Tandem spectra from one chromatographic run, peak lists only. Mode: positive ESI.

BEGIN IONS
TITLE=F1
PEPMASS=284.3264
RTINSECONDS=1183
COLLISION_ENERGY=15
58.059 30
143.048 30
143.111 42
201.827 23
203.827 24
207.124 19
208.847 19
210.178 26
269.324 28
284.327 999
END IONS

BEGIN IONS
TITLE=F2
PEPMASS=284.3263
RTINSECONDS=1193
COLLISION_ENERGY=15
58.898 169
170.042 207
173.797 371
221.084 185
229.748 232
237.222 257
238.758 190
260.781 156
265.778 181
284.323 999
END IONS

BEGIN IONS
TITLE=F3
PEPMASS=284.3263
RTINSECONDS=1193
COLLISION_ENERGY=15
59.060 27
60.009 42
79.048 37
87.112 66
102.011 26
109.937 49
193.127 38
219.953 26
232.209 51
284.326 999
END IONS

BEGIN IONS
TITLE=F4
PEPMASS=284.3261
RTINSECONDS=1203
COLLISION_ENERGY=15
58.056 30
64.995 40
110.961 81
112.985 31
114.105 33
126.162 62
132.982 34
201.128 49
253.057 35
284.326 999
END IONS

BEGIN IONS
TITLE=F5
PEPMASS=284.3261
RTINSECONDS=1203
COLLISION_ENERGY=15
64.028 21
64.065 23
80.904 22
80.922 21
102.098 30
124.053 30
156.987 66
164.099 40
224.284 22
284.326 999
END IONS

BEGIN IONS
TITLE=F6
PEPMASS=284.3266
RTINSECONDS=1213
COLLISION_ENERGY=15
60.080 38
125.969 38
139.913 40
155.084 59
214.186 51
259.008 55
261.030 33
265.921 33
279.022 32
284.328 999
END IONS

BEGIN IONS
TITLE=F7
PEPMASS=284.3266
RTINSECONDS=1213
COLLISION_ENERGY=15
154.921 46
162.083 46
194.825 34
198.016 50
231.145 69
245.796 57
248.222 41
251.970 32
272.955 35
284.325 999
END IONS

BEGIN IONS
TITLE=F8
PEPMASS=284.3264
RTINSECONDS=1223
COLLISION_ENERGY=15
110.080 48
122.093 77
132.053 53
159.034 58
202.089 75
219.820 50
234.032 50
258.127 87
284.324 999
284.330 810
END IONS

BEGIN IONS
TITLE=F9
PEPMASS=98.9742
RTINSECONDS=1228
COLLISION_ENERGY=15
55.078 603
61.064 488
63.970 517
64.014 575
76.985 625
77.046 431
81.114 776
82.061 999
89.019 660
94.900 594
END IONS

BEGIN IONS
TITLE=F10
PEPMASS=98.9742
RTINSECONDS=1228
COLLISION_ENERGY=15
60.035 719
67.302 599
84.077 999
84.147 719
84.733 599
96.321 667
97.315 759
END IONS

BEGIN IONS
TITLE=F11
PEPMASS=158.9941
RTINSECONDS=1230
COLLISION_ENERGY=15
57.075 849
65.966 599
78.030 699
78.103 575
79.075 599
79.976 699
134.819 974
138.830 575
138.922 572
151.035 999
END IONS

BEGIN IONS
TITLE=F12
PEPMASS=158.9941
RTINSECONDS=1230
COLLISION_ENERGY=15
65.725 705
66.107 529
72.133 558
72.204 588
89.383 558
93.620 558
107.632 545
113.783 999
128.791 823
130.987 500
END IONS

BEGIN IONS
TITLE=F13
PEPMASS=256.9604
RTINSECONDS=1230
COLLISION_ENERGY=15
98.971 409
98.975 999
99.976 242
109.100 161
148.039 213
168.043 271
182.174 227
184.212 176
200.939 191
249.747 213
END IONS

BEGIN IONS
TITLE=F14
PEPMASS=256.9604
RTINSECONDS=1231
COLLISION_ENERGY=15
74.974 106
84.029 143
98.975 999
136.974 92
153.089 96
161.989 125
228.105 130
233.110 145
244.284 77
251.880 92
END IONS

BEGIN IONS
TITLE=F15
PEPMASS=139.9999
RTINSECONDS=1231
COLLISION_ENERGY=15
51.911 456
56.062 565
57.087 326
66.097 343
66.965 565
75.969 348
80.079 391
94.065 413
107.015 717
129.084 999
END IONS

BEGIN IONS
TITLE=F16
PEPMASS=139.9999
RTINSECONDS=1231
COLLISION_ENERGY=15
77.033 300
79.317 400
81.017 999
113.831 466
126.906 316
END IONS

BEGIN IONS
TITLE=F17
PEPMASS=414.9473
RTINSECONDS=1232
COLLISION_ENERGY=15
98.975 104
128.992 101
151.830 123
216.975 95
228.738 128
247.903 99
256.960 999
298.693 95
365.034 97
412.400 145
END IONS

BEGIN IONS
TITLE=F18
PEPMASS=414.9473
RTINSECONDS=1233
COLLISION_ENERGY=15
57.017 107
85.029 87
256.960 999
313.233 97
316.290 99
331.893 74
338.239 82
347.188 97
359.962 84
399.144 119
END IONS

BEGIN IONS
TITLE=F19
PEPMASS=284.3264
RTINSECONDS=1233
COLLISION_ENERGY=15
86.898 32
105.073 43
109.939 35
118.858 36
159.972 111
163.822 37
176.214 32
211.266 36
260.090 34
284.328 999
END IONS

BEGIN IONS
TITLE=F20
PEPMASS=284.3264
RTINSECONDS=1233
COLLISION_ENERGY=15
85.903 56
160.013 71
174.842 33
188.156 84
210.232 38
227.146 49
278.843 36
279.991 41
284.325 999
END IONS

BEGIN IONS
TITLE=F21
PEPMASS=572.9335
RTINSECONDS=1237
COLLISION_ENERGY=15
141.896 143
234.839 156
256.959 999
257.959 146
259.892 240
322.023 143
414.949 698
425.386 159
458.294 178
530.470 159
END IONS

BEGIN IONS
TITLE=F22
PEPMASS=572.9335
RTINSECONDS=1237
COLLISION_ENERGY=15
195.025 68
213.056 406
254.975 68
256.961 999
395.901 91
414.894 125
414.948 491
454.284 101
470.905 78
532.895 70
END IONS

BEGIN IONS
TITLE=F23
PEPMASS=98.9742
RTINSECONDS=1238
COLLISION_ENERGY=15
50.036 555
52.926 508
68.954 755
72.980 999
80.941 619
93.860 755
96.002 372
END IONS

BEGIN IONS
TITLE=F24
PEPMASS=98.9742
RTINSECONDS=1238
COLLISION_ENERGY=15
53.497 999
54.836 998
65.146 996
END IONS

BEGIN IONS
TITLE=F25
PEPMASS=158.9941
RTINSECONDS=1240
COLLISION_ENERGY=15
60.942 431
69.933 999
83.110 581
105.856 843
108.072 543
115.122 637
131.129 899
147.041 431
149.181 768
155.944 599
END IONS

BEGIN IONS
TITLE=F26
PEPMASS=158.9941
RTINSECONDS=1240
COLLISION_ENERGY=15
62.921 657
99.127 657
108.893 999
148.072 457
END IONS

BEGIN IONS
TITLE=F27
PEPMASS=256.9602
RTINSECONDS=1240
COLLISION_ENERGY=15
93.919 45
98.975 999
130.849 44
143.938 78
145.866 44
158.008 91
186.867 45
195.096 42
222.874 68
250.987 99
END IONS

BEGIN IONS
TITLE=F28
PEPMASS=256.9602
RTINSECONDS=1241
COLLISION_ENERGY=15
98.974 999
158.011 60
175.125 31
187.914 33
207.086 31
219.215 47
240.227 33
END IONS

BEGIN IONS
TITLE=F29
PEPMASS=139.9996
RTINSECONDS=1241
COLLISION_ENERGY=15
56.958 339
58.089 677
63.891 467
67.882 643
80.899 339
107.930 508
123.878 457
126.100 372
135.021 999
137.952 593
END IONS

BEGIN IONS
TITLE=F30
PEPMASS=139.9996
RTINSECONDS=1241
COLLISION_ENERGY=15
58.733 356
85.088 999
113.800 460
125.090 330
134.228 544
END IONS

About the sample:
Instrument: Waters SYNAPT G2-S
